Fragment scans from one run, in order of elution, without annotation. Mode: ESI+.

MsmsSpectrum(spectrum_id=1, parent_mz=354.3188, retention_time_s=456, peakList=[(75.025, 24), (77.005, 15), (95.016, 18), (99.063, 9), (117.073, 28), (121.068, 10), (131.089, 32), (147.084, 8), (149.098, 9), (313.294, 29), (331.304, 100), (332.310, 22), (349.317, 19), (354.319, 42)])

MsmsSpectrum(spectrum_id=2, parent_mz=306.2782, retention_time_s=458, peakList=[(132.093, 19), (146.091, 13), (165.176, 27), (175.105, 11), (192.108, 11), (212.083, 19), (221.175, 12), (228.939, 15), (287.164, 12), (289.211, 9), (295.084, 21), (304.308, 19), (306.278, 100)])

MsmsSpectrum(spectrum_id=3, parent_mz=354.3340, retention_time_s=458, peakList=[(75.026, 16), (77.005, 15), (79.020, 14), (93.036, 11), (95.015, 20), (117.073, 21), (131.089, 22), (147.085, 16), (149.097, 7), (313.293, 23), (314.301, 8), (331.305, 100), (332.307, 30), (349.314, 20)])

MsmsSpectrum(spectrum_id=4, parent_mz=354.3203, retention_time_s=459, peakList=[(75.026, 9), (77.006, 12), (93.038, 12), (95.016, 15), (117.074, 22), (131.089, 19), (135.084, 7), (147.085, 8), (313.293, 19), (314.297, 6), (331.306, 100), (332.307, 17), (349.315, 29), (354.322, 52)])

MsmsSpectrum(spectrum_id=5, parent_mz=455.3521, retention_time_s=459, peakList=[(83.083, 9), (163.031, 16), (224.111, 13), (225.194, 8), (283.281, 13), (285.255, 9), (313.278, 9), (315.145, 9), (437.342, 9), (452.974, 9), (453.176, 13), (453.289, 15), (453.348, 13), (455.354, 100)])

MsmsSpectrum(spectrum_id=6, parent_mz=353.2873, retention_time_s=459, peakList=[(75.026, 14), (77.004, 10), (95.016, 28), (117.074, 15), (131.089, 15), (135.083, 8), (147.088, 9), (295.284, 7), (313.295, 30), (331.306, 100), (332.305, 23), (349.315, 24), (350.327, 8), (353.286, 48)])

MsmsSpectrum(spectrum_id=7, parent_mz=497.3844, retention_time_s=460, peakList=[(140.068, 15), (175.139, 6), (186.940, 5), (203.140, 6), (239.250, 6), (313.272, 5), (382.297, 5), (475.418, 7), (476.400, 5), (494.356, 11), (495.142, 6), (495.217, 8), (495.365, 15), (497.384, 100)])

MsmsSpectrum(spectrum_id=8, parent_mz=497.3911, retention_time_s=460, peakList=[(82.943, 8), (140.069, 42), (155.024, 18), (171.014, 32), (190.170, 9), (221.156, 11), (226.114, 10), (296.133, 9), (299.067, 9), (475.366, 11), (476.428, 16), (495.278, 9), (495.371, 29), (497.392, 100)])

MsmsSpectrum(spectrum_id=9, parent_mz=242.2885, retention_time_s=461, peakList=[(86.109, 15), (242.290, 100)])

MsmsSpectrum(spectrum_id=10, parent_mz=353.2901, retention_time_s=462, peakList=[(75.025, 13), (77.005, 16), (95.016, 10), (99.063, 6), (107.054, 7), (117.073, 21), (131.090, 13), (147.084, 11), (313.294, 39), (331.306, 100), (332.311, 19), (349.318, 15), (350.316, 8), (353.288, 40)])

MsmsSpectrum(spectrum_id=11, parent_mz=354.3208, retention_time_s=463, peakList=[(75.025, 12), (77.004, 17), (93.036, 10), (95.016, 17), (117.073, 19), (131.090, 20), (145.106, 9), (147.084, 8), (149.100, 8), (313.294, 41), (331.305, 100), (332.308, 20), (349.315, 18), (354.318, 44)])

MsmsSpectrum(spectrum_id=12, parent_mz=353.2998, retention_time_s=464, peakList=[(75.025, 12), (77.004, 15), (79.020, 8), (95.015, 19), (117.073, 10), (131.088, 16), (135.085, 10), (147.082, 6), (295.284, 5), (313.297, 35), (314.292, 7), (331.304, 100), (332.306, 23), (349.311, 22)])

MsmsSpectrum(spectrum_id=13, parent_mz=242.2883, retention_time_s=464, peakList=[(85.100, 10), (95.060, 6), (176.987, 7), (184.892, 6), (242.286, 100)])

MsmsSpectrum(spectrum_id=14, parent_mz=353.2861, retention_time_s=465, peakList=[(77.005, 8), (93.037, 4), (95.016, 5), (117.073, 8), (131.088, 11), (147.085, 6), (313.291, 26), (314.295, 4), (331.305, 100), (332.307, 14), (349.315, 20), (350.319, 7), (353.287, 39)])

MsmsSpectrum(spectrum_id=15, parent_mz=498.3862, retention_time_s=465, peakList=[(153.006, 13), (155.020, 24), (171.017, 23), (191.177, 10), (213.047, 10), (289.173, 11), (293.149, 12), (313.275, 12), (355.226, 11), (408.222, 10), (475.415, 18), (495.344, 18), (496.366, 15), (498.388, 100)])

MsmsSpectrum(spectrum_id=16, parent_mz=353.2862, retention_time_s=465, peakList=[(75.026, 8), (77.004, 10), (79.020, 6), (95.015, 14), (117.073, 7), (131.089, 13), (147.081, 6), (149.099, 6), (313.291, 21), (314.294, 4), (331.305, 100), (332.304, 15), (349.318, 22), (353.287, 52)])

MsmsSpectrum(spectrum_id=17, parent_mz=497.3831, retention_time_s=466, peakList=[(120.077, 5), (140.066, 5), (199.244, 7), (262.045, 9), (289.125, 5), (348.034, 5), (433.317, 5), (475.412, 5), (478.355, 5), (494.339, 8), (494.578, 7), (495.366, 13), (495.571, 6), (497.386, 100)])

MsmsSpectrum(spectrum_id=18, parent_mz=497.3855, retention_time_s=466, peakList=[(137.007, 4), (155.018, 8), (156.025, 4), (181.086, 4), (282.277, 4), (283.289, 4), (313.279, 6), (313.340, 4), (354.145, 6), (438.231, 5), (475.401, 14), (494.351, 5), (495.335, 5), (497.381, 100)])

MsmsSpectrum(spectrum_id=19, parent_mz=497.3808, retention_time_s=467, peakList=[(101.070, 3), (156.147, 3), (171.014, 7), (203.131, 3), (277.219, 4), (299.125, 3), (342.257, 4), (355.347, 3), (355.733, 3), (494.239, 3), (494.307, 4), (494.360, 6), (495.844, 3), (497.381, 100)])

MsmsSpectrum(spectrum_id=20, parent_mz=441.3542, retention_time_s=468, peakList=[(126.057, 69), (147.046, 81), (172.934, 100), (184.136, 62), (189.022, 55), (197.074, 55), (243.049, 52), (260.272, 93), (268.050, 57), (381.135, 52), (385.229, 52), (386.961, 52), (439.187, 79), (439.288, 98)])

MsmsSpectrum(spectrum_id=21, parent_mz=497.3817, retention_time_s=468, peakList=[(165.087, 3), (168.042, 3), (171.016, 5), (175.002, 3), (191.113, 4), (239.235, 3), (280.107, 4), (475.396, 7), (476.403, 3), (481.388, 4), (495.261, 4), (495.342, 5), (495.375, 6), (497.384, 100)])

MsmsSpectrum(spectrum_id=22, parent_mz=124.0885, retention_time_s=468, peakList=[(83.052, 6), (84.954, 4), (124.087, 100)])

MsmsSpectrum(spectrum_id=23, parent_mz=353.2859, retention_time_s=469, peakList=[(75.026, 4), (77.005, 8), (79.022, 6), (93.037, 6), (95.015, 8), (117.073, 9), (131.090, 14), (147.083, 12), (313.294, 27), (331.305, 100), (332.306, 18), (349.316, 19), (350.319, 7), (353.286, 49)])

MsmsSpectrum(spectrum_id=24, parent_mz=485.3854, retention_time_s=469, peakList=[(97.100, 7), (140.063, 4), (164.947, 4), (310.315, 8), (312.225, 4), (313.156, 4), (313.282, 11), (321.913, 5), (399.198, 4), (407.338, 4), (469.367, 5), (481.214, 5), (483.328, 7), (485.382, 100)])

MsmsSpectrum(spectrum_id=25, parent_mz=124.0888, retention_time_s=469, peakList=[(84.046, 4), (95.092, 5), (124.086, 100)])

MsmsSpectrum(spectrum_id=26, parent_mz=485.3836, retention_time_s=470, peakList=[(149.055, 5), (167.181, 6), (171.016, 9), (229.014, 5), (270.934, 5), (282.942, 6), (290.271, 5), (313.240, 6), (313.278, 12), (314.277, 5), (328.148, 5), (483.320, 6), (483.366, 4), (485.382, 100)])

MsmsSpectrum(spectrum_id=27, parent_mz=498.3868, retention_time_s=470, peakList=[(77.004, 10), (140.074, 9), (240.113, 9), (245.075, 12), (267.219, 8), (385.377, 10), (473.223, 11), (475.402, 23), (495.819, 9), (496.298, 11), (496.348, 15), (496.523, 11), (496.581, 9), (498.384, 100)])

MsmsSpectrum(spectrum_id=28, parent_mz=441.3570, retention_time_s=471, peakList=[(77.006, 5), (163.075, 4), (201.075, 4), (203.117, 4), (223.103, 5), (265.217, 5), (318.041, 4), (341.132, 5), (381.298, 4), (403.280, 4), (404.119, 4), (438.956, 6), (439.334, 12), (441.358, 100)])

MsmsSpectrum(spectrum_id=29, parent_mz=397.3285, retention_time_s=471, peakList=[(87.046, 4), (116.973, 4), (155.147, 4), (198.775, 5), (203.005, 4), (217.050, 5), (354.288, 15), (355.284, 10), (366.772, 4), (367.263, 7), (379.136, 4), (395.235, 6), (395.320, 9), (397.333, 100)])

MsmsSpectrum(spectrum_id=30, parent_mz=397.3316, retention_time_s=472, peakList=[(155.011, 2), (235.028, 2), (335.287, 3), (353.284, 2), (354.289, 6), (355.286, 3), (356.280, 2), (366.441, 3), (375.744, 2), (377.291, 2), (388.789, 3), (395.219, 4), (395.286, 3), (397.329, 100)])

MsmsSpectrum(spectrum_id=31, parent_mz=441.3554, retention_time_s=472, peakList=[(90.973, 8), (95.015, 12), (123.114, 10), (184.890, 11), (224.076, 8), (275.113, 9), (308.898, 8), (390.109, 8), (401.290, 8), (431.315, 8), (439.243, 16), (439.279, 14), (439.326, 20), (441.352, 100)])

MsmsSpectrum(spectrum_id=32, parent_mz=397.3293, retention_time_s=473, peakList=[(97.012, 3), (225.109, 3), (277.216, 3), (354.291, 15), (355.281, 4), (356.283, 3), (366.765, 3), (367.204, 3), (368.775, 3), (376.216, 3), (379.332, 3), (395.222, 7), (395.270, 4), (397.330, 100)])

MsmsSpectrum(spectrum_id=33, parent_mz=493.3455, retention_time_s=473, peakList=[(83.087, 31), (90.978, 31), (171.015, 30), (181.090, 66), (217.957, 34), (239.090, 45), (251.045, 30), (304.122, 35), (309.950, 40), (347.256, 34), (451.294, 45), (474.409, 34), (475.414, 52), (491.369, 100)])

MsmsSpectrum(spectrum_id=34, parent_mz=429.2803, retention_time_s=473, peakList=[(80.943, 38), (119.086, 39), (156.986, 31), (171.016, 100), (206.141, 33), (226.951, 36), (229.000, 34), (242.145, 31), (349.146, 29), (364.167, 42), (381.224, 46), (407.302, 67), (427.298, 46), (427.316, 65)])

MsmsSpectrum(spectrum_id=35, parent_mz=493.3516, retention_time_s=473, peakList=[(181.080, 11), (218.939, 7), (232.034, 7), (237.118, 7), (239.111, 17), (264.179, 6), (333.235, 6), (339.254, 8), (365.045, 6), (410.252, 5), (458.758, 6), (475.421, 6), (491.358, 10), (493.352, 100)])

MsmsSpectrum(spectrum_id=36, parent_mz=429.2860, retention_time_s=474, peakList=[(111.043, 5), (123.116, 10), (172.020, 6), (186.149, 7), (213.011, 12), (226.955, 16), (311.260, 6), (355.329, 7), (407.299, 18), (427.039, 7), (427.219, 6), (427.262, 6), (427.306, 18), (429.287, 100)])

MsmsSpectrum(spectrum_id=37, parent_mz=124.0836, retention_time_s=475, peakList=[(123.095, 4), (124.035, 5), (124.087, 100)])

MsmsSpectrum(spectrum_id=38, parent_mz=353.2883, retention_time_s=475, peakList=[(75.026, 13), (77.005, 11), (79.020, 5), (93.036, 6), (95.016, 15), (117.074, 20), (131.089, 13), (145.106, 7), (147.084, 9), (313.295, 35), (331.304, 100), (332.307, 25), (349.314, 18), (353.287, 68)])

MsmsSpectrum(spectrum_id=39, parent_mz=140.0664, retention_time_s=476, peakList=[(80.934, 74), (96.077, 83), (114.090, 100), (116.972, 96), (133.980, 87)])

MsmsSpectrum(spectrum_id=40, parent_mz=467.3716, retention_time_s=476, peakList=[(137.132, 7), (147.119, 6), (153.009, 9), (168.143, 7), (195.138, 7), (233.895, 6), (278.225, 5), (301.190, 5), (313.834, 6), (408.194, 7), (423.082, 6), (429.351, 7), (465.390, 6), (467.370, 100)])

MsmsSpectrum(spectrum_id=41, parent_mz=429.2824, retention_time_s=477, peakList=[(155.020, 11), (156.997, 4), (171.015, 10), (213.009, 3), (234.188, 4), (242.286, 3), (244.847, 3), (276.179, 8), (319.298, 4), (407.303, 13), (427.256, 6), (427.313, 8), (427.365, 4), (429.284, 100)])

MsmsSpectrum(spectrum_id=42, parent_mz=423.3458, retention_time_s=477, peakList=[(116.978, 5), (158.968, 6), (174.989, 5), (195.122, 5), (236.034, 5), (240.276, 5), (242.285, 5), (242.845, 5), (285.186, 7), (388.779, 5), (398.235, 6), (421.236, 9), (421.363, 10), (423.344, 100)])

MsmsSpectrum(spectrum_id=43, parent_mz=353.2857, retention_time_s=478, peakList=[(95.016, 8), (113.029, 7), (117.073, 8), (131.087, 11), (135.083, 5), (147.084, 10), (313.295, 35), (314.292, 5), (331.304, 100), (332.311, 17), (333.305, 6), (349.317, 12), (350.324, 4), (353.287, 77)])

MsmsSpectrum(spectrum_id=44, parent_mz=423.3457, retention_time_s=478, peakList=[(90.973, 4), (155.014, 4), (203.026, 5), (261.838, 4), (264.989, 5), (321.142, 7), (335.160, 4), (338.328, 4), (352.312, 5), (380.282, 4), (408.268, 4), (421.255, 5), (421.338, 7), (423.345, 100)])

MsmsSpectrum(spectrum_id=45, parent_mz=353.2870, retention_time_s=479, peakList=[(75.025, 8), (77.004, 9), (93.035, 6), (95.016, 17), (117.074, 8), (131.091, 13), (147.086, 8), (149.098, 5), (313.294, 28), (314.297, 7), (331.305, 100), (332.308, 19), (349.314, 18), (353.287, 80)])

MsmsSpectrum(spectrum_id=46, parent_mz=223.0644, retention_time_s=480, peakList=[(129.977, 32), (132.960, 31), (151.096, 43), (155.993, 27), (174.994, 35), (182.993, 30), (191.012, 38), (200.976, 48), (201.954, 43), (205.061, 41), (210.991, 27), (223.062, 100)])

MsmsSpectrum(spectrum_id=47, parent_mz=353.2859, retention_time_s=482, peakList=[(75.025, 3), (95.016, 5), (117.072, 6), (131.089, 6), (135.087, 2), (147.084, 3), (149.097, 4), (313.293, 15), (314.296, 3), (331.305, 43), (332.306, 9), (349.315, 12), (350.323, 2), (353.286, 100)])

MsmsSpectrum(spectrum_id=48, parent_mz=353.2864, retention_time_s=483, peakList=[(77.005, 4), (79.019, 3), (93.036, 3), (95.016, 4), (99.063, 2), (117.076, 2), (135.085, 2), (149.102, 2), (295.283, 2), (313.296, 8), (331.303, 25), (332.306, 8), (349.315, 6), (353.287, 100)])

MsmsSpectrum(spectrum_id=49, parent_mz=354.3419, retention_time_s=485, peakList=[(75.027, 10), (77.005, 15), (93.035, 5), (95.016, 9), (117.073, 10), (131.089, 12), (147.085, 7), (313.293, 32), (314.296, 8), (331.264, 9), (331.304, 100), (332.306, 25), (333.303, 7), (349.317, 20)])

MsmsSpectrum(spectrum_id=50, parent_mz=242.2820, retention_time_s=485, peakList=[(85.098, 4), (141.160, 5), (165.901, 7), (173.989, 4), (175.949, 4), (187.152, 11), (201.140, 3), (227.178, 5), (242.284, 100)])

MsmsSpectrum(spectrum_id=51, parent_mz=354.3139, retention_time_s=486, peakList=[(77.005, 7), (79.018, 7), (95.015, 11), (117.072, 6), (131.089, 11), (135.085, 4), (147.084, 7), (149.100, 5), (313.295, 25), (314.297, 7), (331.305, 100), (332.306, 28), (333.306, 5), (349.315, 16)])

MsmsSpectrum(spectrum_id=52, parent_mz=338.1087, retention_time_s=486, peakList=[(83.009, 42), (94.039, 29), (97.064, 41), (153.054, 30), (167.038, 33), (222.092, 54), (242.051, 28), (256.266, 100), (268.213, 35), (272.989, 30), (287.751, 51), (291.183, 61), (319.226, 30), (322.320, 32)])

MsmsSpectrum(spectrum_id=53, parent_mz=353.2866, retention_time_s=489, peakList=[(75.025, 3), (77.005, 3), (93.036, 2), (95.016, 8), (113.078, 3), (117.074, 9), (131.090, 8), (135.084, 3), (147.084, 5), (313.295, 13), (331.305, 35), (332.306, 6), (349.315, 9), (353.287, 100)])

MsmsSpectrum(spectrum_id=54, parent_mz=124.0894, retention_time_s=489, peakList=[(107.055, 2), (115.966, 10), (124.087, 100)])

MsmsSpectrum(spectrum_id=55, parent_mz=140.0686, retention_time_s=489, peakList=[(135.871, 6), (140.070, 100)])

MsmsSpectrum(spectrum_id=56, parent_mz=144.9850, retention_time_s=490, peakList=[(103.075, 5), (116.972, 8), (121.966, 100), (122.951, 5), (123.964, 14), (131.957, 5)])

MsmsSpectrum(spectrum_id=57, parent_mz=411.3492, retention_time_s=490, peakList=[(80.946, 9), (268.125, 7), (270.976, 6), (281.136, 8), (281.912, 7), (301.146, 7), (350.185, 7), (353.289, 6), (409.206, 12), (409.260, 9), (409.291, 7), (409.330, 30), (409.364, 8), (411.348, 100)])

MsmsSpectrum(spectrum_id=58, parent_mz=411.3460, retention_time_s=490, peakList=[(80.941, 6), (95.049, 8), (99.043, 5), (149.011, 5), (216.837, 6), (228.211, 7), (282.240, 6), (326.873, 5), (372.182, 7), (389.119, 5), (393.267, 7), (395.337, 7), (409.321, 28), (411.348, 100)])

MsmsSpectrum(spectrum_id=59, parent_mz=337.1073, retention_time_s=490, peakList=[(97.098, 2), (164.833, 3), (169.035, 2), (203.014, 3), (204.881, 2), (261.110, 2), (263.751, 2), (272.875, 2), (281.099, 2), (294.094, 3), (301.831, 3), (335.216, 3), (337.105, 100)])

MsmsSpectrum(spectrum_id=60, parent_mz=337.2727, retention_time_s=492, peakList=[(81.069, 50), (105.073, 66), (113.092, 81), (114.945, 69), (133.098, 78), (196.124, 66), (197.037, 69), (243.964, 78), (250.164, 100), (291.133, 72), (310.855, 72), (335.181, 75), (335.410, 66)])

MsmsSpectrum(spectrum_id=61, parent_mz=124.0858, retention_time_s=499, peakList=[(83.060, 3), (107.058, 2), (124.086, 100)])

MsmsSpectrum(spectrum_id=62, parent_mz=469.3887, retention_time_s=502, peakList=[(143.049, 8), (153.006, 9), (154.009, 9), (171.014, 15), (190.899, 8), (193.843, 11), (232.094, 7), (234.003, 8), (341.162, 7), (383.927, 9), (427.278, 9), (452.059, 7), (466.265, 7), (469.393, 100)])

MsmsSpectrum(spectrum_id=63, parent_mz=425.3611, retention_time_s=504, peakList=[(131.078, 8), (157.088, 7), (184.886, 13), (190.934, 8), (225.117, 8), (242.848, 9), (252.873, 7), (258.891, 6), (377.200, 7), (383.208, 7), (384.741, 7), (408.385, 8), (409.379, 9), (425.363, 100)])

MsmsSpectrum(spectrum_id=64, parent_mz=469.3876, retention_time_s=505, peakList=[(77.005, 3), (123.042, 2), (132.990, 3), (137.130, 2), (138.027, 2), (171.013, 7), (273.155, 2), (284.796, 2), (327.212, 2), (399.300, 2), (467.312, 3), (467.363, 5), (467.429, 2), (469.390, 100)])

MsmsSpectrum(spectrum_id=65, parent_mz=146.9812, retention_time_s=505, peakList=[(121.965, 5), (123.966, 100), (146.982, 15)])

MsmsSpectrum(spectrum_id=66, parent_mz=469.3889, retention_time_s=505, peakList=[(184.889, 2), (200.945, 3), (206.012, 2), (216.930, 2), (219.088, 2), (244.849, 2), (269.013, 2), (270.239, 2), (402.834, 2), (403.931, 3), (466.527, 2), (467.373, 5), (467.816, 2), (469.389, 100)])

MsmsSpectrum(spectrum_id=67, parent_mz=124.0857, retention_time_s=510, peakList=[(107.052, 2), (111.081, 3), (124.087, 100)])

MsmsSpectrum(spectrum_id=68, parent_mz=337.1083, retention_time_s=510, peakList=[(83.000, 4), (97.098, 4), (109.101, 3), (114.092, 5), (156.144, 5), (164.870, 4), (167.147, 4), (182.060, 3), (195.132, 3), (198.191, 3), (243.863, 4), (282.279, 3), (335.217, 3), (337.106, 100)])

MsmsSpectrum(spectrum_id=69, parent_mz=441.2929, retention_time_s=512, peakList=[(83.008, 65), (95.083, 65), (140.067, 65), (160.905, 91), (190.904, 81), (241.036, 63), (264.960, 63), (315.125, 65), (315.167, 60), (316.165, 86), (371.161, 100), (381.277, 74), (393.332, 81), (439.319, 86)])

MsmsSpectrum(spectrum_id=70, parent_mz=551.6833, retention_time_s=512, peakList=[(81.030, 17), (203.122, 16), (247.835, 20), (264.060, 50), (276.226, 15), (282.281, 53), (296.266, 45), (298.350, 100), (299.351, 57), (479.459, 17), (544.703, 16), (545.276, 21), (549.373, 22), (549.696, 26)])

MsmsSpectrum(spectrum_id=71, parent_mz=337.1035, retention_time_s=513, peakList=[(83.082, 5), (86.095, 3), (92.982, 3), (97.094, 3), (135.117, 4), (184.892, 4), (185.889, 3), (223.173, 3), (231.224, 3), (265.252, 3), (311.815, 4), (321.326, 7), (335.237, 3), (337.105, 100)])

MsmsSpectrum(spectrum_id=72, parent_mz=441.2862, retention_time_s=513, peakList=[(126.077, 61), (158.965, 54), (174.185, 52), (184.889, 100), (209.943, 61), (216.924, 94), (245.243, 63), (252.878, 52), (315.161, 52), (325.165, 52), (329.326, 57), (385.181, 85), (439.199, 54), (439.334, 54)])

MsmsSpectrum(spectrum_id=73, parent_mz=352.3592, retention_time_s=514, peakList=[(97.102, 11), (147.085, 9), (153.128, 9), (216.925, 18), (270.064, 13), (284.293, 20), (284.821, 17), (296.320, 18), (308.329, 9), (317.309, 13), (327.325, 13), (335.323, 10), (336.337, 11), (352.358, 100)])

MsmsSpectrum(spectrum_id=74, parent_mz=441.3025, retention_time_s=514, peakList=[(82.026, 6), (97.105, 6), (124.046, 4), (139.110, 4), (158.966, 6), (184.898, 6), (242.843, 4), (272.980, 4), (346.783, 7), (381.010, 6), (401.001, 5), (422.375, 7), (439.290, 6), (441.302, 100)])

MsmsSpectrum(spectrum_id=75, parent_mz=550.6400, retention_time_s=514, peakList=[(80.949, 24), (175.134, 45), (233.177, 51), (280.264, 21), (282.279, 43), (296.334, 29), (298.283, 21), (298.346, 100), (299.349, 45), (356.024, 29), (389.018, 21), (480.466, 23), (499.292, 24), (547.501, 53)])

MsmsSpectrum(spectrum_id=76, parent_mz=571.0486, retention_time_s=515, peakList=[(103.984, 59), (184.857, 56), (200.948, 81), (201.019, 63), (208.132, 100), (213.981, 70), (284.299, 63), (376.294, 67), (465.316, 67), (533.494, 65), (568.571, 83), (569.260, 56), (569.415, 94), (569.449, 98)])

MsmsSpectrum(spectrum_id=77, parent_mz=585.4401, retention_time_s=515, peakList=[(80.948, 9), (131.070, 8), (165.119, 13), (190.893, 7), (219.015, 9), (226.952, 9), (287.947, 7), (441.294, 10), (491.297, 9), (527.400, 8), (530.420, 12), (558.010, 11), (583.397, 19), (585.445, 100)])

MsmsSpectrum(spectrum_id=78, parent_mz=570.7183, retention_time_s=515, peakList=[(80.947, 12), (117.094, 7), (148.117, 7), (184.891, 11), (233.913, 7), (269.943, 6), (305.871, 6), (311.221, 6), (316.202, 7), (360.258, 10), (449.866, 7), (527.647, 7), (567.365, 8), (570.717, 100)])

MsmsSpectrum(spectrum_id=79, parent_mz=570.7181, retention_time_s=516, peakList=[(99.084, 7), (157.105, 6), (158.963, 8), (226.951, 8), (247.008, 8), (264.174, 9), (282.285, 8), (291.207, 11), (305.107, 6), (442.328, 7), (527.407, 6), (546.407, 9), (568.568, 8), (570.724, 100)])

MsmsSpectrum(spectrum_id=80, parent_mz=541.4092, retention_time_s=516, peakList=[(107.959, 5), (157.105, 5), (177.000, 6), (214.144, 6), (217.168, 6), (236.847, 5), (263.176, 5), (284.287, 6), (312.255, 5), (345.226, 5), (539.023, 5), (539.287, 9), (539.354, 8), (541.411, 100)])

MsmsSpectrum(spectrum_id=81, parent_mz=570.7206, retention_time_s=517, peakList=[(81.030, 8), (157.108, 5), (157.127, 5), (200.955, 5), (233.180, 3), (331.211, 3), (358.759, 3), (533.418, 3), (567.429, 5), (568.430, 4), (568.501, 3), (568.571, 3), (569.036, 4), (570.719, 100)])

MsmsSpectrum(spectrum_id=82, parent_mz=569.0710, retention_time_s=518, peakList=[(117.090, 96), (144.094, 74), (158.964, 87), (254.145, 76), (264.084, 67), (282.280, 100), (283.295, 61), (286.961, 61), (310.842, 57), (352.229, 65), (409.767, 61), (525.382, 61), (551.404, 57), (563.724, 59)])

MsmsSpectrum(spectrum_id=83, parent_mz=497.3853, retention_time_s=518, peakList=[(153.002, 11), (155.021, 14), (158.971, 23), (171.015, 13), (173.014, 8), (226.945, 11), (309.058, 8), (337.943, 9), (455.308, 8), (475.365, 10), (475.404, 33), (494.572, 16), (495.576, 8), (497.385, 100)])

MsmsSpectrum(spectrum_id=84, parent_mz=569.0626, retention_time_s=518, peakList=[(90.975, 36), (117.091, 100), (184.894, 36), (186.113, 31), (233.179, 33), (255.155, 26), (282.275, 38), (289.134, 25), (295.080, 26), (311.317, 35), (383.330, 26), (501.460, 27), (555.678, 31), (567.392, 35)])

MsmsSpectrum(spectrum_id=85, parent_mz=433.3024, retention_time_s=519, peakList=[(90.974, 8), (158.968, 12), (196.000, 10), (197.012, 24), (198.992, 7), (213.011, 23), (214.002, 10), (214.988, 13), (216.996, 8), (229.002, 20), (230.001, 7), (247.014, 14), (267.084, 9), (433.303, 100)])

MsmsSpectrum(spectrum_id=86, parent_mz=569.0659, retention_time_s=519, peakList=[(81.029, 77), (140.077, 52), (233.173, 46), (284.296, 100), (302.207, 58), (310.321, 55), (346.248, 49), (502.534, 48), (551.725, 48), (553.449, 46), (553.538, 45), (561.350, 45), (565.558, 46), (567.450, 73)])

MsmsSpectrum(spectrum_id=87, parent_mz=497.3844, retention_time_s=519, peakList=[(171.010, 12), (184.998, 6), (189.032, 7), (208.918, 6), (226.953, 7), (242.168, 6), (283.154, 6), (284.817, 10), (294.935, 10), (327.890, 7), (456.323, 7), (475.403, 26), (495.556, 7), (497.388, 100)])

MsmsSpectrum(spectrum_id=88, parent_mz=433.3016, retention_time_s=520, peakList=[(90.976, 12), (185.890, 11), (197.014, 19), (213.007, 40), (214.990, 10), (217.002, 15), (226.951, 27), (229.006, 29), (231.017, 15), (232.998, 17), (247.010, 10), (252.881, 15), (267.094, 11), (433.296, 100)])

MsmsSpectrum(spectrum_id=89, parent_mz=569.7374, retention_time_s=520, peakList=[(81.029, 100), (158.110, 56), (165.084, 54), (186.132, 56), (255.159, 54), (286.018, 56), (292.194, 60), (331.224, 65), (474.120, 58), (523.174, 58), (532.407, 69), (539.043, 62), (553.771, 87), (565.863, 65)])

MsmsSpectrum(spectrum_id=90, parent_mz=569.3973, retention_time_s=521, peakList=[(80.955, 54), (81.028, 61), (140.072, 58), (184.894, 100), (193.776, 46), (226.953, 62), (311.209, 53), (429.282, 56), (490.025, 54), (545.150, 53), (566.636, 61), (567.342, 46), (567.379, 67), (567.423, 47)])

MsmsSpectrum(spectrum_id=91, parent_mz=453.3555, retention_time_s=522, peakList=[(152.971, 4), (171.012, 5), (184.894, 6), (187.039, 14), (205.048, 7), (216.925, 5), (226.951, 8), (247.992, 5), (250.882, 6), (270.324, 5), (283.173, 5), (284.816, 6), (436.413, 7), (453.356, 100)])

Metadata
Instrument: impact
Method: C18 reverse phase, ESI positive, Maxis Impact HD
Run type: blank
Dataset: Malawi Legume Study
